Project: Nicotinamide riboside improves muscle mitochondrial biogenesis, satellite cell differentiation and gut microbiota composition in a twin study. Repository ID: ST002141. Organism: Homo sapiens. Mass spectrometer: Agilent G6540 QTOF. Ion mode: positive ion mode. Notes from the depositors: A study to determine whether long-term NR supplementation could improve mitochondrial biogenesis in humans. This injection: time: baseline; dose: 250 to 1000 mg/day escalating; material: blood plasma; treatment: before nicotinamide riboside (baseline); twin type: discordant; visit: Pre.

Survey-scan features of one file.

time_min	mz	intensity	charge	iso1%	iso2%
0.88	325.201	4.8e2	-	-	-
0.88	125.089	4.8e2	-	-	-
0.88	365.345	4.7e2	-	-	-
0.88	629.501	4.2e2	-	-	-
0.89	102.091	9.9e2	-	-	-
0.89	290.231	8.4e2	-	-	-
0.89	458.348	8.2e2	-	-	-
0.89	333.300	7.7e2	-	-	-
0.89	600.255	6.7e2	-	-	-
0.89	464.337	6.7e2	-	-	-
0.89	1384.837	5.2e2	-	-	-
0.89	343.201	5.2e2	-	-	-
0.89	649.252	5.1e2	-	-	-
0.89	153.138	5.0e2	-	-	-
0.90	227.175	1.2e3	-	-	-
0.90	181.134	1.0e3	-	-	-
0.90	248.112	8.1e2	-	-	-
0.90	615.488	6.9e2	-	-	-
0.90	193.141	6.5e2	-	-	-
0.90	141.102	4.3e2	-	-	-
0.91	336.217	1.5e3	-	-	-
0.91	195.148	9.0e2	-	-	-
0.91	385.350	9.0e2	-	-	-
0.91	438.324	8.2e2	-	-	-
0.91	287.235	8.0e2	-	-	-
0.91	364.141	6.4e2	-	-	-
0.91	372.274	5.9e2	-	-	-
0.91	210.160	5.5e2	-	-	-
0.91	214.181	5.3e2	-	-	-
0.91	251.184	4.1e2	-	-	-
0.91	429.341	3.8e2	-	-	-
0.92	371.327	1.5e3	-	-	-
0.92	803.605	1.5e3	1	51	-
0.92	833.650	1.4e3	1	64	-
0.92	456.333	1.0e3	-	-	-
0.92	849.626	9.4e2	-	-	-
0.92	755.361	8.3e2	-	-	-
0.92	835.662	7.9e2	-	-	-
0.92	738.353	7.6e2	-	-	-
0.92	453.343	6.9e2	-	-	-
0.92	309.298	5.3e2	-	-	-
0.92	172.097	5.1e2	-	-	-
0.93	448.306	1.9e3	-	-	-
0.93	139.123	1.7e3	-	-	-
0.93	312.326	1.3e3	-	-	-
0.93	226.179	9.8e2	-	-	-
0.93	337.143	8.1e2	-	-	-
0.93	229.198	8.0e2	-	-	-
0.93	280.239	4.7e2	-	-	-
0.93	667.262	4.2e2	-	-	-
0.93	213.138	4.0e2	-	-	-
0.94	129.102	9.9e2	-	-	-
0.94	145.098	9.9e2	-	-	-
0.94	114.055	9.2e2	-	-	-
0.94	242.222	9.0e2	-	-	-
0.94	312.156	8.7e2	-	-	-
0.94	827.689	8.4e2	-	-	-
0.94	778.588	8.3e2	-	-	-
0.94	321.217	6.9e2	-	-	-
0.94	359.262	6.7e2	-	-	-
0.94	372.335	6.5e2	-	-	-
0.94	565.566	6.1e2	-	-	-
0.94	364.307	4.8e2	-	-	-
0.95	779.606	1.6e3	-	-	-
0.95	771.637	1.6e3	-	-	-
0.95	251.129	9.3e2	-	-	-
0.95	229.144	8.8e2	-	-	-
0.95	688.518	5.3e2	-	-	-
0.96	483.409	1.7e3	1	27	-
0.96	744.597	1.2e3	-	-	-
0.96	496.170	1.1e3	-	-	-
0.96	162.127	7.4e2	-	-	-
0.96	59.060	5.7e2	-	-	-
0.96	239.081	3.8e2	-	-	-
0.97	743.604	2.0e3	-	-	-
0.97	753.587	1.6e3	1	39	-
0.97	745.619	1.3e3	1	68	-
0.97	451.165	1.2e3	-	-	-
0.97	557.445	7.5e2	-	-	-
0.97	142.098	4.5e2	-	-	-
0.97	352.319	4.0e2	-	-	-
0.97	147.983	3.8e2	-	-	-
0.98	496.420	2.1e3	-	-	-
0.98	105.954	1.5e3	-	-	-
0.98	584.473	1.2e3	-	-	-
0.98	354.339	4.3e2	-	-	-
0.99	244.191	1.6e3	-	-	-
0.99	751.574	1.5e3	1	67	-
0.99	226.159	1.4e3	-	-	-
0.99	537.535	1.3e3	1	39	-
0.99	767.554	1.3e3	-	-	-
0.99	600.468	1.1e3	-	-	-
0.99	282.279	9.0e2	-	-	-
0.99	181.169	7.3e2	-	-	-
0.99	257.223	6.9e2	-	-	-
0.99	749.557	6.5e2	-	-	-
0.99	741.591	6.1e2	-	-	-
0.99	243.206	5.0e2	-	-	-
0.99	737.556	4.0e2	-	-	-
0.99	206.191	3.8e2	-	-	-
1.00	410.291	1.3e3	-	-	-
1.00	739.575	5.6e2	-	-	-
1.00	139.051	5.5e2	-	-	-
1.00	366.373	5.3e2	-	-	-
1.00	290.285	4.8e2	-	-	-
1.01	173.165	6.4e2	-	-	-
1.01	240.232	5.8e2	-	-	-
1.01	649.528	5.2e2	-	-	-
1.01	713.558	5.1e2	-	-	-
1.01	133.078	4.9e2	-	-	-
1.01	308.187	4.4e2	-	-	-
1.01	168.137	3.8e2	-	-	-
1.02	707.490	6.5e2	-	-	-
1.02	111.091	4.9e2	-	-	-
1.02	406.201	4.8e2	-	-	-
1.02	1487.152	4.2e2	1	62	-
1.02	256.174	4.1e2	-	-	-
1.02	115.088	4.0e2	-	-	-
1.02	137.114	3.9e2	-	-	-
1.03	384.275	2.2e3	1	35	-
1.03	1433.162	9.7e2	1	54	37
1.03	257.221	7.7e2	-	-	-
1.03	398.375	6.2e2	-	-	-
1.03	793.464	5.6e2	-	-	-
1.03	155.118	5.3e2	-	-	-
1.04	125.000	1.1e3	-	-	-
1.04	157.170	6.3e2	-	-	-
1.04	1431.139	5.2e2	-	-	-
1.04	223.217	5.2e2	-	-	-
1.04	1461.136	4.9e2	1	100	-
1.04	64.016	4.5e2	-	-	-
1.04	472.371	4.4e2	-	-	-
1.05	274.201	2.0e3	1	27	-
1.05	227.129	9.6e2	-	-	-
1.05	102.067	9.0e2	-	-	-
1.05	1402.107	8.0e2	1	96	-
1.05	828.436	7.1e2	-	-	-
1.05	802.490	6.8e2	-	-	-
1.05	779.538	6.7e2	-	-	-
1.05	792.459	6.0e2	-	-	-
1.05	283.177	5.8e2	-	-	-
1.05	1392.126	5.7e2	1	87	-
1.05	219.988	4.4e2	-	-	-
1.05	733.553	3.9e2	-	-	-
1.06	688.540	1.0e3	-	-	-
1.06	394.207	9.5e2	-	-	-
1.06	132.065	5.2e2	-	-	-
1.07	418.206	2.2e3	-	-	-
1.07	699.544	1.9e3	1	45	-
1.07	723.541	1.5e3	1	50	-
1.07	739.514	1.2e3	1	45	-
1.07	1378.111	1.2e3	1	69	41
1.07	1376.095	7.9e2	1	72	-
1.07	356.192	6.8e2	-	-	-
1.07	829.677	4.6e2	-	-	-
1.07	113.106	4.6e2	-	-	-
1.08	239.150	1.0e3	-	-	-
1.08	273.220	7.5e2	-	-	-
1.08	360.228	6.8e2	-	-	-
1.08	672.524	6.1e2	-	-	-
1.08	711.539	5.3e2	-	-	-
1.08	156.114	4.9e2	-	-	-
1.08	800.475	4.0e2	-	-	-
1.08	513.817	4.0e2	-	-	-
1.08	581.572	4.0e2	-	-	-
1.08	422.347	3.9e2	-	-	-
1.09	248.168	1.3e3	-	-	-
1.09	408.330	8.4e2	-	-	-
1.09	698.538	7.4e2	-	-	-
1.09	347.316	5.5e2	-	-	-
1.09	803.661	4.4e2	-	-	-
1.09	830.433	4.4e2	-	-	-
1.10	697.525	1.4e3	1	37	-
1.10	370.248	1.0e3	-	-	-
1.10	713.500	9.7e2	-	-	-
1.10	262.253	7.6e2	-	-	-
1.10	213.196	6.4e2	-	-	-
1.10	178.160	5.3e2	-	-	-
1.10	131.162	5.3e2	-	-	-
1.10	185.165	5.1e2	-	-	-
1.10	671.512	4.4e2	-	-	-
1.10	426.361	3.7e2	-	-	-
1.11	336.315	1.3e3	-	-	-
1.11	377.187	9.4e2	-	-	-
1.11	659.512	9.1e2	-	-	-
1.11	199.126	9.1e2	-	-	-
1.11	271.200	4.9e2	-	-	-
1.11	213.146	4.7e2	-	-	-
1.11	536.408	4.6e2	-	-	-
1.11	679.519	4.3e2	-	-	-
1.11	141.103	3.8e2	-	-	-
1.12	212.144	1.4e3	-	-	-
1.12	330.227	1.2e3	-	-	-
1.12	488.275	5.4e2	-	-	-
1.12	309.297	4.5e2	-	-	-
1.13	384.347	1.7e3	-	-	-
1.13	615.486	7.9e2	-	-	-
1.13	585.476	7.3e2	-	-	-
1.13	289.293	6.0e2	-	-	-
1.13	495.360	5.8e2	-	-	-
1.13	472.303	5.7e2	-	-	-
1.13	123.055	5.2e2	-	-	-
1.13	280.236	5.0e2	-	-	-
1.14	645.496	1.6e3	1	56	-
1.14	164.103	1.2e3	-	-	-
1.14	245.094	6.4e2	-	-	-
1.14	391.282	6.3e2	-	-	-
1.14	364.141	4.5e2	-	-	-
1.14	804.549	4.0e2	-	-	-
1.15	272.187	1.2e3	-	-	-
1.15	633.495	6.8e2	-	-	-
1.15	644.493	6.6e2	-	-	-
1.15	234.222	6.5e2	-	-	-
1.15	229.199	5.4e2	-	-	-
1.15	679.509	5.0e2	-	-	-
1.15	766.574	4.9e2	-	-	-
1.15	302.120	4.1e2	-	-	-
1.16	626.301	1.3e3	-	-	-
1.16	203.063	9.8e2	-	-	-
1.16	174.149	9.6e2	-	-	-
1.16	181.134	7.0e2	-	-	-
1.16	422.347	5.3e2	-	-	-
1.16	454.371	5.1e2	-	-	-
1.16	300.201	5.1e2	-	-	-
1.16	210.160	4.8e2	-	-	-
1.16	240.197	4.4e2	-	-	-
1.16	185.128	4.3e2	-	-	-
1.16	634.484	4.3e2	-	-	-
1.17	297.254	1.3e3	-	-	-
1.17	346.259	8.7e2	-	-	-
1.17	100.075	8.0e2	-	-	-
1.17	145.985	6.7e2	-	-	-
1.17	515.412	6.5e2	-	-	-
1.17	199.130	5.9e2	-	-	-
1.17	142.098	4.9e2	-	-	-
1.17	251.184	4.9e2	-	-	-
1.17	59.060	4.7e2	-	-	-
1.17	256.173	4.4e2	-	-	-
1.17	306.279	4.2e2	-	-	-
1.18	550.385	2.0e3	-	-	-
1.18	105.954	1.7e3	-	-	-
1.18	619.481	1.7e3	-	-	-
1.18	572.368	9.8e2	1	57	-
1.18	168.121	9.1e2	-	-	-
1.18	100.113	9.0e2	-	-	-
1.18	181.062	7.9e2	-	-	-
1.18	378.328	6.8e2	-	-	-
1.18	608.464	5.3e2	-	-	-
1.18	214.179	4.4e2	-	-	-
1.18	708.498	4.1e2	-	-	-
1.19	311.314	1.0e3	-	-	-
1.19	497.424	7.9e2	-	-	-
1.19	538.388	7.1e2	-	-	-
1.19	398.372	6.6e2	-	-	-
1.19	364.308	6.1e2	-	-	-
1.19	328.212	5.5e2	-	-	-
1.19	716.553	5.1e2	-	-	-
1.19	58.065	5.0e2	-	-	-
1.19	785.645	4.8e2	-	-	-
1.19	243.132	4.2e2	-	-	-
1.20	244.191	1.1e3	-	-	-
1.20	285.298	1.1e3	-	-	-
1.20	676.283	9.0e2	-	-	-
1.20	582.296	6.2e2	-	-	-
1.20	195.185	5.9e2	-	-	-
1.20	356.245	5.1e2	-	-	-
1.20	153.102	4.7e2	-	-	-
1.21	566.320	1.4e3	1	46	-
1.21	402.281	7.1e2	-	-	-
1.21	322.281	5.4e2	-	-	-
1.21	453.341	5.0e2	-	-	-
1.21	358.096	4.3e2	-	-	-
1.21	90.935	4.0e2	-	-	-
1.21	629.501	3.9e2	-	-	-
1.21	290.288	3.7e2	-	-	-
1.22	1067.704	1.8e3	-	-	-
1.22	562.326	1.7e3	-	-	-
1.22	1069.717	1.2e3	1	32	-
1.22	299.140	7.8e2	-	-	-
1.22	122.081	7.3e2	-	-	-
1.22	262.253	6.8e2	-	-	-
1.22	617.465	4.6e2	-	-	-
1.22	623.288	4.4e2	-	-	-
1.22	1023.677	4.1e2	-	-	-
1.23	1003.708	2.0e3	-	-	-
1.23	336.315	1.0e3	-	-	-
1.23	594.481	8.2e2	-	-	-
1.23	732.345	7.1e2	1	56	-
1.23	612.244	5.3e2	-	-	-
1.23	141.101	4.4e2	-	-	-
1.23	169.132	3.9e2	-	-	-
1.23	746.565	3.8e2	-	-	-
1.23	745.588	3.7e2	-	-	-
1.24	560.311	1.8e3	1	20	-
1.24	1001.692	1.4e3	1	62	-
1.24	239.151	7.7e2	-	-	-
1.24	391.282	7.4e2	-	-	-
1.24	210.161	6.6e2	-	-	-
1.24	181.133	6.3e2	-	-	-
1.24	504.347	5.8e2	-	-	-
1.24	721.582	5.1e2	1	63	-
1.24	133.077	4.7e2	-	-	-
1.24	591.451	4.1e2	-	-	-
1.24	382.378	3.9e2	-	-	-
1.25	719.568	1.2e3	1	56	-
1.25	611.240	7.4e2	-	-	-
1.25	585.373	7.4e2	-	-	-
1.25	229.196	4.9e2	-	-	-
1.25	272.230	4.2e2	-	-	-
1.26	258.170	1.7e3	-	-	-
1.26	591.317	1.5e3	-	-	-
1.26	717.554	1.5e3	1	49	-
1.26	502.328	1.3e3	1	34	-
1.26	226.180	9.9e2	-	-	-
1.26	593.333	9.1e2	-	-	-
1.26	257.226	6.8e2	-	-	-
1.26	168.124	6.7e2	-	-	-
1.26	256.176	5.6e2	-	-	-
1.26	214.181	4.1e2	-	-	-
1.27	558.296	1.6e3	1	47	-
1.27	578.419	1.1e3	-	-	-
1.27	601.266	1.0e3	-	-	-
1.27	609.227	9.5e2	-	-	-
1.27	999.680	6.4e2	-	-	-
1.27	237.232	5.6e2	-	-	-
1.27	565.566	5.2e2	-	-	-
1.27	365.343	4.4e2	-	-	-
1.27	462.324	4.2e2	-	-	-
1.27	598.322	4.1e2	-	-	-
1.27	257.223	3.9e2	-	-	-
1.28	508.341	1.5e3	-	-	-
1.28	566.456	1.2e3	-	-	-
1.28	336.319	9.8e2	-	-	-
1.28	466.326	8.9e2	-	-	-
1.28	598.385	7.7e2	-	-	-
1.28	137.046	7.1e2	-	-	-
1.28	422.349	5.8e2	-	-	-
1.28	619.256	5.4e2	-	-	-
1.28	532.436	4.6e2	-	-	-
1.28	316.321	4.5e2	-	-	-
1.28	319.282	4.2e2	-	-	-
1.28	566.571	4.1e2	-	-	-
1.29	585.228	1.3e3	1	41	-
1.29	239.148	1.0e3	-	-	-
1.29	428.336	9.4e2	-	-	-
1.29	1037.655	8.6e2	1	77	-
1.29	378.322	8.4e2	-	-	-
1.29	590.455	8.3e2	-	-	-
1.29	109.076	6.6e2	-	-	-
1.29	271.166	6.4e2	-	-	-
1.29	312.158	6.4e2	-	-	-
1.29	1096.602	5.7e2	-	-	-
1.29	243.134	5.6e2	-	-	-
1.29	185.165	5.3e2	-	-	-
1.29	197.127	4.0e2	-	-	-
1.29	202.180	3.9e2	-	-	-
1.30	1013.655	1.5e3	1	85	-
1.30	128.082	1.4e3	-	-	-
1.30	595.255	1.2e3	-	-	-
1.30	574.315	8.5e2	-	-	-
1.30	975.678	6.7e2	-	-	-
1.30	602.267	5.3e2	-	-	-
1.30	1277.910	5.1e2	1	77	81
1.30	246.207	5.0e2	-	-	-
1.30	1044.584	4.5e2	-	-	-
1.30	213.145	4.2e2	-	-	-
1.30	396.330	3.9e2	-	-	-
1.30	691.540	3.7e2	-	-	-
1.31	564.439	2.1e3	1	55	-
1.31	590.322	1.6e3	-	-	-
1.31	989.658	1.2e3	-	-	-
1.31	590.382	5.7e2	-	-	-
1.31	283.176	4.8e2	-	-	-
1.32	167.093	1.2e3	-	-	-
1.32	143.117	8.1e2	-	-	-
1.32	1062.659	3.9e2	-	-	-
1.32	156.115	3.8e2	-	-	-
1.33	582.297	1.3e3	-	-	-
1.33	584.308	6.7e2	-	-	-
1.33	219.014	6.5e2	-	-	-
1.34	562.327	1.3e3	-	-	-
1.34	159.107	6.1e2	-	-	-
1.35	538.417	1.2e3	-	-	-
1.35	249.107	1.1e3	-	-	-
1.35	152.022	7.2e2	-	-	-
1.35	89.059	4.2e2	-	-	-
1.35	87.091	3.7e2	-	-	-
1.37	136.048	1.9e3	-	-	-
1.38	506.360	1.4e3	-	-	-
1.38	1589.051	1.2e3	1	81	101
1.38	199.156	9.2e2	-	-	-
1.38	1083.671	7.9e2	-	-	-
1.38	72.044	6.1e2	-	-	-
1.38	177.985	4.1e2	-	-	-
1.39	504.345	1.7e3	1	38	-
1.39	1567.063	1.5e3	1	81	106
1.39	672.288	1.1e3	-	-	-
1.39	302.195	1.0e3	-	-	-
1.39	1588.033	6.4e2	-	-	-
1.40	396.161	1.9e3	-	-	-
